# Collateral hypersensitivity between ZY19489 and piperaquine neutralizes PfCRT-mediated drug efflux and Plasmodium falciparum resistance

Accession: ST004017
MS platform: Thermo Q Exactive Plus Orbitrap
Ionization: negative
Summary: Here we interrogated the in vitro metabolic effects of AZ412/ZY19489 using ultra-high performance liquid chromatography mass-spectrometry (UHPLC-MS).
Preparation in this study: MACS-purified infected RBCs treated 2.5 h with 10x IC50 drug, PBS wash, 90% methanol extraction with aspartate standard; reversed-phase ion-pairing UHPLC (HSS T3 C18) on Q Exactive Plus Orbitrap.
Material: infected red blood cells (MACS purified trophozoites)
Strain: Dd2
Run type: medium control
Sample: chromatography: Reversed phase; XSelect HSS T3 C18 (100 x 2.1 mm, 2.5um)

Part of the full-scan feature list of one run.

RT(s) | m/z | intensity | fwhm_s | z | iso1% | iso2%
1247 | 433.358 | 4.1e5 | 7 | 1 | 29 | 32
1247 | 393.271 | 7.1e4 | 9 | - | - | -
1247 | 390.339 | 1.5e5 | 5 | - | - | -
1248 | 271.228 | 3.8e5 | 9 | 1 | 17 | -
1248 | 477.334 | 3.1e5 | 8 | 1 | 24 | -
1248 | 256.192 | 2.0e5 | 6 | - | - | -
1248 | 453.290 | 1.8e5 | 6 | - | - | -
1248 | 346.261 | 1.1e5 | 8 | - | - | -
1248 | 344.224 | 1.7e5 | 6 | - | - | -
1248 | 467.386 | 1.4e5 | 9 | - | - | -
1248 | 365.318 | 1.0e5 | 5 | - | - | -
1248 | 488.243 | 7.7e4 | 3 | - | - | -
1248 | 456.301 | 7.1e4 | 5 | - | - | -
1249 | 323.235 | 2.5e5 | 7 | - | - | -
1249 | 420.361 | 1.6e5 | 5 | - | - | -
1249 | 433.321 | 1.6e5 | 6 | - | - | -
1249 | 480.298 | 7.6e4 | 34 | - | - | -
1250 | 401.303 | 3.0e5 | 8 | 1 | 24 | -
1250 | 438.287 | 2.4e5 | 8 | 1 | 25 | -
1250 | 460.248 | 1.4e5 | 19 | - | - | -
1250 | 329.246 | 1.2e5 | 8 | - | - | -
1250 | 491.350 | 1.2e5 | 67 | - | - | -
1250 | 331.240 | 8.6e4 | 8 | - | - | -
1250 | 519.345 | 7.6e4 | 74 | - | - | -
1250 | 524.444 | 7.4e4 | 11 | - | - | -
1250 | 452.303 | 3.3e5 | 5 | 1 | 25 | -
1250 | 451.355 | 1.8e5 | 7 | - | - | -
1250 | 417.290 | 9.0e4 | 9 | - | - | -
1250 | 261.198 | 7.2e4 | 4 | - | - | -
1251 | 421.308 | 6.9e5 | 9 | 1 | 27 | -
1251 | 392.246 | 2.0e5 | 6 | - | - | -
1251 | 452.339 | 1.9e5 | 11 | 1 | 27 | 41
1251 | 393.313 | 1.1e5 | 9 | - | - | -
1251 | 424.344 | 5.6e5 | 7 | 1 | 25 | -
1251 | 403.238 | 3.2e5 | 9 | 1 | 17 | 28
1251 | 457.285 | 2.9e5 | 19 | 1 | 28 | 26
1251 | 498.429 | 1.8e5 | 22 | 1 | 33 | -
1251 | 440.314 | 1.7e5 | 5 | - | - | -
1251 | 476.291 | 1.1e5 | 5 | - | - | -
1251 | 428.322 | 9.2e4 | 23 | - | - | -
1251 | 532.390 | 8.9e4 | 11 | - | - | -
1251 | 332.260 | 8.8e4 | 4 | - | - | -
1251 | 333.256 | 8.1e4 | 43 | - | - | -
1251 | 371.248 | 7.9e4 | 9 | - | - | -
1251 | 413.267 | 7.5e4 | 20 | - | - | -
1251 | 556.434 | 6.8e4 | 19 | - | - | -
1252 | 269.249 | 1.5e5 | 15 | - | - | -
1252 | 475.295 | 1.1e5 | 11 | - | - | -
1253 | 360.240 | 2.4e5 | 6 | 1 | 26 | -
1253 | 297.244 | 1.0e5 | 6 | - | - | -
1253 | 428.314 | 6.8e4 | 15 | - | - | -
1253 | 309.175 | 5.8e5 | 5 | 1 | 15 | -
1253 | 348.255 | 5.5e5 | 9 | 1 | 24 | -
1253 | 385.345 | 4.9e5 | 5 | 1 | 21 | -
1253 | 353.282 | 4.7e5 | 7 | 1 | 20 | -
1253 | 414.335 | 4.6e5 | 5 | 1 | 23 | -
1253 | 390.290 | 3.3e5 | 5 | - | - | -
1253 | 252.161 | 2.8e5 | 7 | - | - | -
1253 | 485.280 | 2.7e5 | 6 | 1 | 32 | 40
1253 | 450.306 | 1.5e5 | 5 | - | - | -
1253 | 354.313 | 1.3e5 | 5 | - | - | -
1253 | 493.366 | 9.7e4 | 11 | - | - | -
1253 | 392.288 | 9.6e4 | 5 | - | - | -
1253 | 469.438 | 8.7e4 | 12 | - | - | -
1253 | 447.362 | 7.6e4 | 5 | - | - | -
1253 | 388.251 | 6.8e4 | 12 | - | - | -
1254 | 523.376 | 5.5e5 | 5 | 1 | 29 | -
1254 | 440.258 | 4.9e5 | 6 | 1 | 27 | 30
1254 | 404.282 | 4.3e5 | 10 | 1 | 26 | -
1254 | 383.293 | 2.5e5 | 36 | 1 | 20 | -
1254 | 415.355 | 1.9e5 | 8 | 1 | 23 | -
1254 | 279.233 | 1.8e5 | 9 | - | - | -
1254 | 272.224 | 1.2e5 | 7 | - | - | -
1254 | 430.301 | 1.0e5 | 6 | - | - | -
1254 | 559.353 | 7.7e4 | 4 | - | - | -
1254 | 390.224 | 7.5e4 | 4 | - | - | -
1254 | 374.229 | 7.1e4 | 3 | - | - | -
1254 | 346.240 | 2.7e5 | 6 | 1 | 25 | -
1254 | 388.227 | 2.2e5 | 5 | - | - | -
1254 | 372.232 | 2.0e5 | 6 | - | - | -
1254 | 489.335 | 1.0e5 | 56 | - | - | -
1255 | 464.303 | 5.1e5 | 5 | 1 | 33 | -
1255 | 410.211 | 9.8e4 | 5 | - | - | -
1255 | 361.264 | 5.0e5 | 5 | 1 | 19 | 30
1255 | 357.277 | 4.3e5 | 8 | 1 | 22 | -
1255 | 441.371 | 3.0e5 | 8 | 1 | 26 | -
1255 | 450.287 | 2.5e5 | 23 | 1 | 27 | -
1255 | 362.248 | 2.4e5 | 5 | - | - | -
1255 | 426.243 | 2.0e5 | 8 | 1 | 25 | 30
1255 | 414.315 | 1.9e5 | 8 | - | - | -
1255 | 394.274 | 9.3e4 | 12 | - | - | -
1255 | 325.287 | 9.2e4 | 5 | - | - | -
1255 | 364.245 | 6.8e4 | 4 | - | - | -
1256 | 417.326 | 7.1e4 | 5 | - | - | -
1257 | 279.164 | 4.2e5 | 4 | 1 | 16 | -
1257 | 430.282 | 3.2e5 | 5 | 1 | 26 | -
1257 | 497.397 | 6.8e4 | 12 | - | - | -
1257 | 314.271 | 1.7e5 | 12 | - | - | -
1257 | 431.306 | 1.7e5 | 8 | 1 | 24 | 27
1257 | 379.298 | 1.5e5 | 19 | - | - | -
1257 | 406.238 | 1.1e5 | 6 | - | - | -
1257 | 361.272 | 1.0e5 | 9 | - | - | -
1257 | 449.316 | 6.8e4 | 13 | - | - | -
1258 | 419.293 | 4.1e5 | 33 | 1 | 26 | -
1258 | 401.339 | 2.9e5 | 12 | 1 | 24 | -
1258 | 569.511 | 1.7e5 | 32 | - | - | -
1258 | 447.337 | 1.4e5 | 15 | - | - | -
1258 | 414.287 | 1.3e5 | 22 | - | - | -
1258 | 341.318 | 1.1e5 | 12 | - | - | -
1258 | 528.475 | 8.5e4 | 7 | - | - | -
1258 | 357.241 | 3.2e5 | 5 | 1 | 18 | -
1258 | 379.261 | 2.2e5 | 7 | 1 | 25 | -
1258 | 411.360 | 1.6e5 | 8 | - | - | -
1258 | 372.255 | 9.2e4 | 7 | - | - | -
1259 | 547.359 | 1.2e5 | 5 | - | - | -
1259 | 395.264 | 6.8e4 | 7 | - | - | -
1260 | 439.283 | 1.5e5 | 6 | - | - | -
1260 | 337.287 | 3.7e5 | 6 | 1 | 22 | -
1260 | 481.329 | 2.9e5 | 17 | 1 | 28 | -
1260 | 373.264 | 2.3e5 | 11 | 1 | 21 | 36
1261 | 459.301 | 2.7e5 | 18 | - | - | -
1261 | 421.381 | 2.0e5 | 17 | 1 | 26 | -
1261 | 376.250 | 1.9e5 | 12 | 1 | 25 | -
1261 | 389.246 | 1.6e5 | 5 | - | - | -
1261 | 466.366 | 1.5e5 | 7 | - | - | -
1261 | 398.311 | 1.1e5 | 15 | - | - | -
1261 | 582.523 | 9.8e4 | 35 | - | - | -
1261 | 527.463 | 9.5e4 | 12 | - | - | -
1261 | 569.232 | 8.6e4 | 4 | - | - | -
1261 | 482.313 | 7.5e4 | 13 | - | - | -
1261 | 421.286 | 7.3e4 | 4 | - | - | -
1261 | 554.491 | 7.1e4 | 11 | - | - | -
1261 | 331.240 | 7.1e4 | 5 | - | - | -
1261 | 258.208 | 3.3e5 | 6 | 1 | 16 | -
1261 | 309.219 | 2.5e5 | 5 | - | - | -
1261 | 345.196 | 9.8e4 | 5 | - | - | -
1262 | 293.188 | 2.9e5 | 5 | 1 | 17 | -
1262 | 405.290 | 7.7e4 | 18 | - | - | -
1262 | 258.150 | 7.0e4 | 4 | - | - | -
1262 | 496.293 | 6.7e4 | 5 | - | - | -
1263 | 485.280 | 4.4e5 | 5 | 1 | 25 | 33
1263 | 439.319 | 3.6e5 | 17 | 1 | 25 | -
1263 | 471.300 | 3.3e5 | 5 | 1 | 24 | 27
1263 | 526.460 | 2.9e5 | 13 | - | - | -
1263 | 424.392 | 2.5e5 | 11 | 1 | 26 | -
1263 | 435.324 | 1.2e5 | 27 | - | - | -
1263 | 460.369 | 1.0e5 | 12 | - | - | -
1263 | 439.391 | 7.1e4 | 5 | - | - | -
1263 | 452.387 | 2.1e5 | 10 | 1 | 31 | -
1263 | 374.235 | 1.6e5 | 6 | - | - | -
1263 | 410.211 | 1.5e5 | 5 | - | - | -
1263 | 395.365 | 8.7e4 | 11 | - | - | -
1264 | 334.240 | 6.0e5 | 5 | 1 | 22 | -
1264 | 440.258 | 6.0e5 | 6 | 1 | 28 | 33
1264 | 483.345 | 3.9e5 | 11 | 1 | 28 | -
1264 | 433.357 | 3.6e5 | 6 | 1 | 26 | 28
1264 | 353.201 | 3.1e5 | 5 | 1 | 16 | -
1264 | 403.298 | 2.8e5 | 10 | 1 | 27 | -
1264 | 376.323 | 2.8e5 | 12 | 1 | 25 | -
1264 | 473.397 | 1.6e5 | 17 | - | - | -
1264 | 334.287 | 1.6e5 | 7 | - | - | -
1264 | 410.292 | 9.9e4 | 17 | - | - | -
1264 | 479.350 | 8.4e4 | 57 | - | - | -
1264 | 283.228 | 7.5e4 | 8 | - | - | -
1264 | 397.381 | 7.4e4 | 5 | - | - | -
1264 | 446.317 | 7.3e4 | 8 | - | - | -
1264 | 470.361 | 7.2e4 | 15 | - | - | -
1264 | 464.303 | 4.9e5 | 11 | - | - | -
1264 | 413.376 | 3.2e5 | 11 | 1 | 29 | -
1264 | 269.213 | 1.9e5 | 5 | - | - | -
1264 | 380.282 | 1.6e5 | 8 | - | - | -
1264 | 542.455 | 8.7e4 | 69 | - | - | -
1265 | 382.297 | 1.0e5 | 7 | - | - | -
1266 | 354.266 | 4.6e5 | 12 | 1 | 22 | -
1266 | 390.249 | 3.6e5 | 5 | - | - | -
1266 | 428.258 | 3.0e5 | 6 | 1 | 24 | 34
1266 | 452.303 | 2.1e5 | 5 | 1 | 24 | -
1266 | 502.416 | 9.0e4 | 15 | - | - | -
1266 | 363.243 | 8.6e4 | 9 | - | - | -
1266 | 335.212 | 6.8e4 | 14 | - | - | -
1266 | 392.245 | 5.7e5 | 6 | 1 | 23 | -
1266 | 359.256 | 5.3e5 | 5 | 1 | 16 | -
1266 | 455.350 | 2.8e5 | 28 | 1 | 27 | -
1266 | 389.253 | 1.7e5 | 5 | - | - | -
1266 | 319.229 | 1.4e5 | 7 | - | - | -
1266 | 390.339 | 1.3e5 | 6 | - | - | -
1266 | 329.245 | 8.7e4 | 6 | - | - | -
1266 | 366.227 | 7.8e4 | 4 | - | - | -
1267 | 568.507 | 4.2e5 | 32 | - | - | -
1267 | 360.219 | 3.1e5 | 9 | 1 | 24 | -
1267 | 394.334 | 9.7e4 | 9 | - | - | -
1267 | 447.325 | 7.7e4 | 54 | - | - | -
1267 | 408.240 | 7.4e4 | 5 | - | - | -
1268 | 474.264 | 2.3e5 | 6 | - | - | -
1268 | 269.224 | 1.1e5 | 5 | - | - | -
1268 | 510.428 | 9.4e4 | 8 | - | - | -
1268 | 272.166 | 8.5e4 | 4 | - | - | -
1268 | 419.270 | 8.5e4 | 8 | - | - | -
1268 | 407.329 | 2.7e5 | 9 | 1 | 26 | -
1268 | 455.423 | 2.6e5 | 9 | 1 | 30 | -
1268 | 428.314 | 2.0e5 | 6 | - | - | -
1268 | 445.309 | 1.9e5 | 7 | - | - | -
1268 | 409.345 | 1.4e5 | 8 | - | - | -
1268 | 413.275 | 6.9e4 | 7 | - | - | -
1268 | 310.240 | 6.8e4 | 7 | - | - | -
1269 | 441.290 | 1.5e5 | 8 | 1 | 29 | -
1269 | 503.350 | 7.1e4 | 45 | - | - | -
1270 | 596.575 | 6.0e5 | 8 | 1 | 40 | 9
1270 | 475.263 | 3.5e5 | 5 | 1 | 24 | -
1270 | 454.355 | 1.6e5 | 9 | 1 | 26 | -
1270 | 397.228 | 1.6e5 | 5 | - | - | -
1270 | 554.528 | 1.5e5 | 7 | 1 | 37 | -
1270 | 658.592 | 8.3e4 | 7 | - | - | -
1270 | 458.317 | 2.0e5 | 9 | - | - | -
1270 | 402.266 | 1.7e5 | 7 | - | - | -
1270 | 411.324 | 1.6e5 | 13 | 1 | 24 | -
1270 | 410.365 | 9.4e4 | 5 | - | - | -
1270 | 313.239 | 9.1e4 | 5 | - | - | -
1270 | 359.248 | 6.9e4 | 7 | - | - | -
1271 | 482.361 | 2.1e5 | 7 | 1 | 29 | -
1271 | 263.213 | 1.2e5 | 5 | - | - | -
1271 | 359.235 | 9.2e4 | 6 | - | - | -
1271 | 250.145 | 4.4e5 | 5 | 1 | 15 | -
1271 | 421.228 | 1.1e5 | 5 | - | - | -
1272 | 413.340 | 3.2e5 | 7 | 1 | 26 | -
1272 | 357.277 | 2.7e5 | 6 | 1 | 19 | -
1272 | 342.266 | 1.8e5 | 9 | - | - | -
1272 | 275.166 | 1.7e5 | 5 | - | - | -
1272 | 347.235 | 1.1e5 | 6 | - | - | -
1272 | 579.476 | 7.4e4 | 24 | - | - | -
1272 | 477.318 | 7.0e4 | 4 | - | - | -
1273 | 467.350 | 5.1e5 | 12 | 1 | 29 | -
1273 | 443.306 | 2.7e5 | 12 | 1 | 32 | 28
1273 | 389.295 | 1.7e5 | 7 | - | - | -
1273 | 771.520 | 1.5e5 | 61 | 1 | 46 | -
1273 | 333.208 | 1.5e5 | 6 | - | - | -
1273 | 362.271 | 1.2e5 | 8 | - | - | -
1273 | 528.475 | 9.6e4 | 11 | - | - | -
1273 | 369.313 | 8.9e4 | 9 | - | - | -
1273 | 835.536 | 8.4e4 | 71 | - | - | -
1273 | 610.591 | 8.1e4 | 15 | - | - | -
1273 | 330.208 | 6.8e4 | 7 | - | - | -
1273 | 455.270 | 1.6e5 | 8 | - | - | -
1273 | 271.228 | 1.2e5 | 6 | - | - | -
1273 | 441.254 | 9.5e4 | 5 | - | - | -
1273 | 550.460 | 8.4e4 | 8 | - | - | -
1274 | 290.213 | 7.4e4 | 6 | - | - | -
1274 | 308.224 | 8.1e4 | 7 | - | - | -
1274 | 426.343 | 6.9e4 | 9 | - | - | -
1275 | 376.323 | 3.8e5 | 8 | 1 | 27 | -
1275 | 305.213 | 1.6e5 | 11 | - | - | -
1275 | 410.256 | 1.5e5 | 6 | - | - | -
1275 | 258.208 | 1.5e5 | 5 | - | - | -
1275 | 429.290 | 1.0e5 | 8 | - | - | -
1275 | 488.327 | 9.2e4 | 6 | - | - | -
1275 | 371.248 | 7.5e4 | 5 | - | - | -
1275 | 510.417 | 7.5e4 | 8 | - | - | -
1275 | 471.264 | 6.8e4 | 6 | - | - | -
1276 | 517.366 | 1.7e5 | 6 | 1 | 30 | -
1276 | 406.238 | 1.5e5 | 5 | - | - | -
1276 | 786.531 | 1.1e5 | 81 | - | - | -
1276 | 330.221 | 1.1e5 | 8 | - | - | -
1276 | 416.293 | 9.2e4 | 5 | - | - | -
1276 | 420.301 | 8.2e4 | 6 | - | - | -
1276 | 437.280 | 7.0e4 | 8 | - | - | -
1276 | 444.345 | 6.9e4 | 8 | - | - | -
1276 | 376.263 | 4.8e5 | 5 | 1 | 21 | 34
1276 | 447.337 | 4.5e5 | 11 | 1 | 26 | 28
1276 | 269.213 | 2.4e5 | 5 | 1 | 19 | -
1276 | 262.182 | 1.9e5 | 7 | - | - | -
1276 | 370.261 | 1.4e5 | 6 | - | - | -
1276 | 459.337 | 1.3e5 | 5 | 1 | 29 | -
1276 | 430.282 | 1.2e5 | 7 | 1 | 41 | -
1276 | 476.260 | 6.8e4 | 6 | - | - | -
1277 | 483.381 | 3.0e5 | 6 | 1 | 26 | -
1277 | 374.235 | 1.4e5 | 6 | - | - | -
1277 | 418.370 | 1.3e5 | 7 | - | - | -
1277 | 389.292 | 1.1e5 | 6 | - | - | -
1277 | 533.361 | 7.7e4 | 92 | - | - | -
1277 | 512.444 | 2.5e5 | 11 | 1 | 30 | -
1277 | 429.371 | 2.1e5 | 7 | 1 | 26 | -
1277 | 472.385 | 1.2e5 | 17 | - | - | -
1278 | 475.332 | 3.4e5 | 5 | 1 | 27 | 24
1278 | 390.290 | 6.8e4 | 5 | - | - | -
1279 | 270.208 | 6.4e5 | 6 | 1 | 15 | -
1279 | 499.376 | 3.4e5 | 5 | 1 | 28 | 14
1279 | 323.191 | 1.3e5 | 5 | - | - | -
1279 | 509.433 | 1.1e5 | 9 | - | - | -
1279 | 297.255 | 9.3e4 | 5 | - | - | -
1279 | 436.264 | 6.8e4 | 5 | - | - | -
1279 | 433.309 | 5.7e5 | 6 | 1 | 27 | -
1279 | 440.258 | 4.3e5 | 5 | 1 | 27 | 33
1279 | 460.308 | 1.3e5 | 5 | - | - | -
1279 | 403.334 | 1.2e5 | 6 | - | - | -
1279 | 257.213 | 8.3e4 | 8 | - | - | -
1279 | 461.324 | 7.7e4 | 8 | - | - | -
1280 | 433.358 | 4.8e5 | 8 | 1 | 24 | 25
1280 | 399.360 | 4.6e5 | 11 | 1 | 25 | -
1280 | 382.261 | 1.8e5 | 7 | 1 | 25 | -
1280 | 467.386 | 1.5e5 | 10 | 1 | 29 | -
1280 | 411.360 | 1.1e5 | 18 | - | - | -
1280 | 344.281 | 1.1e5 | 7 | - | - | -
1280 | 466.318 | 7.6e4 | 16 | - | - | -
1280 | 392.258 | 7.3e4 | 7 | - | - | -
1280 | 416.303 | 7.2e4 | 5 | - | - | -
1280 | 419.342 | 6.8e4 | 22 | - | - | -
1280 | 386.271 | 1.2e5 | 7 | - | - | -
1280 | 397.381 | 8.4e4 | 6 | - | - | -
1280 | 461.378 | 7.2e4 | 11 | - | - | -
1280 | 299.213 | 6.7e4 | 5 | - | - | -
1281 | 343.297 | 3.2e5 | 6 | 1 | 22 | -
1282 | 416.313 | 2.4e5 | 6 | 1 | 26 | -
1282 | 424.344 | 2.1e5 | 7 | 1 | 27 | -
1282 | 457.358 | 2.0e5 | 7 | 1 | 40 | 32
1282 | 431.314 | 1.8e5 | 7 | - | - | -
1282 | 433.321 | 1.5e5 | 19 | - | - | -
1282 | 391.254 | 1.5e5 | 8 | - | - | -
1282 | 472.332 | 8.4e4 | 8 | - | - | -
1282 | 281.174 | 7.1e4 | 4 | - | - | -
1282 | 372.276 | 6.7e4 | 5 | - | - | -
1283 | 320.201 | 2.6e5 | 5 | - | - | -
1283 | 330.229 | 2.0e5 | 6 | 1 | 22 | -
1283 | 322.198 | 8.4e4 | 5 | - | - | -
1283 | 401.303 | 6.7e5 | 8 | 1 | 23 | -
1283 | 377.259 | 4.8e5 | 6 | - | - | -
1283 | 335.191 | 3.1e5 | 5 | 1 | 19 | -
1283 | 341.282 | 1.3e5 | 8 | - | - | -
1283 | 496.376 | 8.4e4 | 9 | - | - | -
1283 | 465.407 | 7.6e4 | 8 | - | - | -
1284 | 379.256 | 1.4e5 | 5 | - | - | -
1284 | 415.355 | 1.2e5 | 11 | - | - | -
1284 | 552.475 | 8.9e4 | 8 | - | - | -
1284 | 476.364 | 8.1e4 | 6 | - | - | -
1285 | 373.264 | 4.5e5 | 8 | 1 | 19 | 32
1285 | 323.235 | 4.3e5 | 5 | 1 | 19 | -
1285 | 390.266 | 2.7e5 | 6 | 1 | 20 | -
1285 | 452.303 | 2.0e5 | 7 | 1 | 25 | -
1285 | 271.228 | 1.9e5 | 5 | - | - | -
1285 | 359.212 | 1.6e5 | 6 | - | - | -
1285 | 442.201 | 1.0e5 | 5 | - | - | -
1285 | 406.225 | 9.3e4 | 5 | - | - | -
1285 | 448.308 | 8.9e4 | 12 | - | - | -
1285 | 330.245 | 8.4e4 | 5 | - | - | -
1286 | 428.258 | 1.9e5 | 6 | 1 | 25 | 29
1286 | 419.306 | 7.1e4 | 8 | - | - | -
1287 | 340.250 | 1.8e5 | 9 | - | - | -
1287 | 495.379 | 1.5e5 | 7 | - | - | -
1287 | 400.264 | 1.3e5 | 7 | 1 | 30 | -
1287 | 380.282 | 1.3e5 | 7 | - | - | -
1287 | 364.287 | 1.1e5 | 6 | - | - | -
1287 | 519.400 | 7.8e4 | 4 | - | - | -
1287 | 478.318 | 7.4e4 | 11 | - | - | -
1287 | 404.306 | 5.9e5 | 6 | - | - | -
1287 | 475.393 | 5.5e5 | 7 | 1 | 28 | -
1287 | 379.298 | 2.7e5 | 7 | 1 | 27 | -
1287 | 424.308 | 2.5e5 | 8 | 1 | 23 | 29
1287 | 365.282 | 1.9e5 | 15 | - | - | -
1287 | 406.303 | 1.8e5 | 5 | 1 | 28 | -
1287 | 415.274 | 1.6e5 | 7 | 1 | 23 | 30
1287 | 474.397 | 1.3e5 | 6 | - | - | -
1287 | 368.329 | 1.3e5 | 6 | - | - | -
1287 | 449.340 | 1.2e5 | 12 | - | - | -
1288 | 425.303 | 3.1e5 | 7 | 1 | 24 | -
1288 | 384.277 | 2.3e5 | 6 | 1 | 27 | -
1288 | 484.377 | 8.1e4 | 16 | - | - | -
1289 | 407.269 | 1.3e5 | 10 | - | - | -
1289 | 378.249 | 2.7e5 | 5 | - | - | -
1289 | 377.252 | 1.4e5 | 5 | - | - | -
1290 | 334.241 | 2.2e5 | 5 | - | - | -
1290 | 463.332 | 1.6e5 | 7 | 1 | 24 | -
1290 | 471.418 | 9.2e4 | 16 | - | - | -
1290 | 367.217 | 9.0e4 | 5 | - | - | -
1290 | 417.290 | 7.4e4 | 7 | - | - | -
1290 | 361.251 | 3.8e5 | 5 | 1 | 23 | -
1290 | 401.259 | 1.4e5 | 5 | - | - | -
1290 | 382.261 | 1.4e5 | 6 | - | - | -
1290 | 427.355 | 1.4e5 | 8 | - | - | -
1290 | 258.208 | 9.7e4 | 7 | - | - | -
1290 | 574.473 | 7.5e4 | 15 | - | - | -
1291 | 461.316 | 2.0e5 | 8 | 1 | 28 | -
1292 | 483.345 | 5.5e5 | 7 | 1 | 26 | -
1292 | 453.335 | 3.3e5 | 7 | 1 | 27 | -
1292 | 485.360 | 2.8e5 | 15 | 1 | 27 | 29
1292 | 474.312 | 8.4e4 | 9 | - | - | -
1292 | 425.340 | 4.3e5 | 10 | 1 | 25 | -
1292 | 438.324 | 7.9e4 | 8 | - | - | -
1292 | 405.290 | 7.0e4 | 8 | - | - | -
1293 | 297.244 | 4.9e5 | 7 | 1 | 20 | -
1293 | 443.387 | 4.8e5 | 7 | 1 | 28 | -
1293 | 355.298 | 4.1e5 | 7 | 1 | 21 | -
1293 | 391.275 | 4.0e5 | 7 | 1 | 20 | 32
1293 | 386.292 | 3.0e5 | 6 | 1 | 23 | -
1293 | 517.440 | 1.8e5 | 9 | 1 | 32 | -
1293 | 299.235 | 1.5e5 | 7 | - | - | -
1294 | 433.309 | 5.2e5 | 6 | 1 | 23 | -
1294 | 469.285 | 3.0e5 | 5 | 1 | 29 | 30
1294 | 458.269 | 1.4e5 | 6 | 1 | 25 | 28
1294 | 402.266 | 1.3e5 | 10 | - | - | -
1295 | 455.314 | 2.5e5 | 6 | 1 | 23 | 15
1295 | 392.246 | 1.3e5 | 8 | - | - | -
